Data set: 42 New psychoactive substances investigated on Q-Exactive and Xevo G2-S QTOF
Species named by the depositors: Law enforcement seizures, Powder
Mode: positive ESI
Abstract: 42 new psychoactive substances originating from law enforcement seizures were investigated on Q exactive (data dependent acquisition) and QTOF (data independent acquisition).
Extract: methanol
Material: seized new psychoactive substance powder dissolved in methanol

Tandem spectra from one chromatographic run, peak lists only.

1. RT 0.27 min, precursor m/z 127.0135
57.035: 1.0
57.071: 1.2
67.056: 2.6
69.071: 3.7
69.993: 25.0
71.050: 2.4
79.056: 2.0
81.070: 3.8
83.062: 2.4
83.087: 2.0
84.056: 100.0
85.060: 4.4
85.066: 2.1
87.012: 1.1
109.066: 1.1
109.101: 4.2
125.084: 1.5
125.092: 3.4

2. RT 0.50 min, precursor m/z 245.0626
90.978: 4.1
100.114: 2.4
103.040: 2.0
115.041: 2.1
185.044: 2.4
215.056: 11.5
245.063: 100.0

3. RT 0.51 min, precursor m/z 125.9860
55.055: 2.3
56.966: 5.0
58.066: 2.8
81.071: 9.8
82.066: 4.2
83.051: 3.6
83.062: 4.8
84.057: 3.4
84.960: 78.5
85.052: 2.7
86.061: 2.9
102.971: 15.8
109.066: 4.0
109.077: 2.4
120.982: 3.0
124.041: 3.9
124.087: 100.0

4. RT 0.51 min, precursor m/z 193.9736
82.015: 7.7
86.994: 12.7
89.060: 9.5
100.025: 24.8
101.027: 5.4
102.022: 10.4
105.004: 14.1
110.009: 12.3
112.008: 5.2
113.964: 9.0
118.035: 7.8
128.019: 100.0
129.022: 30.6
130.018: 33.3
146.030: 22.0
147.033: 8.6
148.027: 8.9
171.038: 8.5

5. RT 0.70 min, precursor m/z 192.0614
59.050: 5.4
68.984: 3.0
82.014: 5.6
86.994: 7.7
100.025: 15.1
105.004: 6.6
110.009: 12.8
111.012: 1.7
118.035: 3.9
118.984: 2.5
127.990: 3.2
128.019: 100.0
129.022: 15.8
130.017: 12.0
146.030: 21.5
147.033: 3.2
148.027: 2.0
151.035: 3.9

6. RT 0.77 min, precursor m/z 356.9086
78.079: 2.7
85.982: 3.1
90.977: 100.0
130.905: 3.8
220.935: 38.3
288.927: 33.6
351.006: 3.5

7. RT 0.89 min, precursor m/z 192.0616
59.050: 12.2
68.984: 4.0
82.014: 7.2
86.994: 11.8
100.025: 20.8
101.027: 3.6
102.024: 2.6
105.004: 11.8
110.009: 10.9
118.037: 7.4
123.016: 2.4
128.019: 100.0
129.021: 16.4
130.018: 9.8
146.030: 23.8
147.031: 3.7
148.029: 3.0
151.036: 4.3

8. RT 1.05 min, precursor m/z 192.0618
59.050: 12.5
68.983: 3.2
82.014: 5.4
86.994: 7.2
100.025: 14.4
105.004: 8.0
110.009: 11.9
118.035: 4.5
128.019: 100.0
129.022: 15.1
130.017: 10.3
146.030: 21.9
147.031: 3.8
148.029: 2.9
149.025: 1.8
151.036: 3.6
166.984: 4.6
169.042: 3.0

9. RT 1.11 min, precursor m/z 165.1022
59.050: 1.5
84.960: 100.0
87.045: 1.3
100.026: 1.6
102.972: 15.4
120.981: 4.3
125.987: 4.3
143.999: 5.2
148.077: 2.3
165.102: 10.4

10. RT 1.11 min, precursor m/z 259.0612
84.961: 6.8
101.061: 11.2
111.093: 10.7
121.968: 10.5
125.962: 13.3
129.056: 7.6
191.024: 72.4
193.025: 22.7
218.036: 12.4
220.037: 6.7
236.046: 100.0
238.044: 44.5

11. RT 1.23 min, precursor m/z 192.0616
59.050: 10.8
68.984: 2.4
82.014: 5.5
86.994: 6.5
100.025: 14.6
105.005: 6.2
110.010: 11.0
111.011: 1.8
112.008: 2.0
118.035: 5.1
128.019: 100.0
129.022: 13.6
130.018: 11.4
146.030: 23.1
147.031: 3.7
148.029: 2.5
151.036: 3.7
166.982: 3.6

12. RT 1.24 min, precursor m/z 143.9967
56.966: 1.8
59.061: 3.2
62.930: 14.8
70.014: 1.4
79.019: 10.0
80.941: 1.4
81.071: 2.8
84.960: 18.6
88.024: 9.5
97.009: 1.7
97.030: 1.7
101.072: 1.5
102.971: 3.2
103.957: 5.6
120.024: 6.2
120.982: 1.3
121.966: 100.0
131.963: 1.5

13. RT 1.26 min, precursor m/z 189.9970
59.051: 2.8
68.984: 2.0
82.015: 4.6
86.994: 6.2
88.954: 2.3
100.026: 13.4
105.005: 5.3
110.010: 11.7
118.037: 3.7
122.963: 4.9
124.960: 4.9
128.021: 100.0
146.032: 21.2
149.024: 7.6
151.036: 4.0
164.983: 14.6
166.981: 22.2
169.041: 1.7

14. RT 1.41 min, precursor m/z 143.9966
56.966: 2.4
59.061: 3.0
62.930: 16.3
70.014: 3.2
79.019: 14.5
80.941: 1.2
81.070: 2.7
84.960: 19.1
88.024: 13.9
102.972: 2.9
103.957: 7.8
120.024: 7.8
121.966: 100.0
131.964: 1.9

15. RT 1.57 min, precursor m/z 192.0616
59.050: 12.6
68.984: 3.6
82.014: 8.5
86.994: 12.3
100.025: 22.2
101.027: 2.3
105.004: 11.6
110.009: 11.7
118.035: 7.0
128.019: 100.0
129.022: 16.6
130.017: 13.4
146.030: 22.6
147.033: 3.0
148.029: 2.5
151.036: 3.7
166.984: 4.6
169.042: 3.2

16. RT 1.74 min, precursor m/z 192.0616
59.050: 11.9
68.984: 3.8
82.015: 8.9
86.994: 10.9
100.025: 20.8
101.027: 3.1
102.023: 2.2
105.005: 13.1
110.009: 11.6
118.035: 5.5
128.019: 100.0
129.022: 17.5
130.017: 13.3
146.030: 20.1
147.033: 4.1
148.029: 2.9
151.036: 5.2
166.984: 4.8

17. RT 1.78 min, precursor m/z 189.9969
59.050: 2.6
68.983: 2.1
82.015: 4.0
86.993: 4.8
88.954: 2.5
100.026: 10.4
105.004: 4.9
110.010: 14.3
118.037: 3.3
122.963: 2.9
124.960: 4.7
128.019: 100.0
146.030: 21.0
149.023: 7.4
151.036: 4.7
153.092: 1.2
164.983: 14.7
166.981: 23.3

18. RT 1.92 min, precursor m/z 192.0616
59.050: 10.4
68.983: 4.9
82.014: 8.0
86.994: 10.2
88.992: 1.9
100.025: 21.0
101.027: 2.6
105.004: 11.6
110.009: 12.5
118.035: 7.1
128.019: 100.0
129.021: 17.2
130.017: 10.8
146.030: 18.8
147.033: 3.2
149.025: 1.8
151.036: 4.1
166.981: 3.8

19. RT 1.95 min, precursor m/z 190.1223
59.050: 2.4
68.984: 2.2
82.014: 4.5
86.994: 5.9
100.025: 12.0
105.004: 6.1
110.009: 10.6
118.035: 2.9
122.963: 1.8
124.960: 3.5
128.019: 100.0
146.030: 20.2
149.024: 4.9
151.036: 4.3
164.983: 8.0
166.981: 15.3
169.042: 2.4
190.123: 14.2

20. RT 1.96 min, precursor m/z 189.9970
59.050: 3.0
68.984: 2.7
82.015: 5.8
86.994: 6.9
100.025: 14.8
105.004: 5.1
110.009: 13.6
118.035: 4.6
122.963: 3.1
124.960: 4.5
128.019: 100.0
146.030: 23.1
149.024: 9.1
151.037: 3.3
153.092: 2.1
164.983: 15.6
166.982: 24.1
175.102: 3.8

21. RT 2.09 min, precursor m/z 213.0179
81.071: 3.7
84.960: 100.0
88.076: 38.4
88.953: 75.0
89.061: 4.8
95.051: 4.3
102.972: 21.9
106.964: 12.8
109.102: 4.0
125.988: 15.1
129.980: 11.4
135.118: 5.0
141.002: 7.0
143.997: 41.2
147.992: 21.9
158.029: 3.8
195.125: 4.2
209.887: 3.5

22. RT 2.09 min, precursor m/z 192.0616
59.050: 12.1
68.984: 3.0
82.014: 4.0
86.994: 6.8
100.025: 14.7
105.004: 7.5
110.009: 12.2
118.035: 4.4
128.019: 100.0
129.022: 16.3
130.017: 11.6
146.030: 20.9
147.033: 3.7
148.029: 3.4
149.025: 1.8
151.036: 3.6
166.981: 4.2
190.125: 2.1

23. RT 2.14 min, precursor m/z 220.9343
60.056: 6.5
84.961: 10.0
87.045: 100.0
90.978: 77.4
100.044: 6.2
111.969: 10.2
139.965: 8.0
149.025: 10.0
158.975: 7.4
158.991: 6.2
209.778: 7.3

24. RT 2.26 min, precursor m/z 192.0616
59.050: 11.7
68.984: 2.4
82.015: 5.4
86.994: 6.3
100.025: 15.3
101.027: 2.4
105.004: 7.5
110.010: 12.7
111.012: 2.2
118.035: 5.0
128.019: 100.0
129.022: 17.0
130.017: 11.1
146.030: 20.7
147.033: 4.8
148.029: 3.0
151.037: 4.4
166.982: 3.4

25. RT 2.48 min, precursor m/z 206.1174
84.960: 100.0
87.045: 1.0
102.971: 18.1
120.981: 4.9
125.986: 17.3
143.997: 34.9
162.007: 4.8
167.013: 1.6
188.107: 1.2

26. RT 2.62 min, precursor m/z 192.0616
59.050: 10.1
68.984: 2.7
82.014: 5.7
86.994: 6.4
100.025: 13.7
101.027: 2.2
105.004: 6.5
110.009: 11.9
111.012: 1.5
118.035: 4.3
128.019: 100.0
129.021: 14.9
130.019: 10.5
146.030: 23.3
147.031: 3.6
148.029: 3.0
151.036: 4.7
166.982: 4.3

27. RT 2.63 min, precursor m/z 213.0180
84.960: 100.0
88.076: 35.6
88.953: 60.0
89.061: 3.3
95.051: 3.8
102.972: 11.4
106.965: 17.1
109.102: 3.6
119.087: 3.8
120.983: 3.7
124.976: 3.4
125.987: 20.4
129.980: 11.4
143.997: 43.2
147.992: 19.8
158.029: 4.8
162.009: 3.2
195.140: 6.1

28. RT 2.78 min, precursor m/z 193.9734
105.071: 1.1
128.020: 1.1
133.065: 31.4
134.068: 5.0
161.075: 1.5
161.096: 100.0
161.124: 1.2
162.099: 22.8
163.102: 2.3
192.138: 6.3

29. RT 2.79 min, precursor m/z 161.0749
91.055: 1.2
105.070: 3.0
107.049: 2.0
119.049: 2.1
120.057: 3.7
133.065: 100.0
133.100: 1.4
134.068: 11.2
146.073: 2.2

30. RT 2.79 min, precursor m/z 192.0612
133.065: 23.0
134.068: 2.3
161.068: 1.2
161.096: 100.0
161.118: 1.8
162.100: 14.2
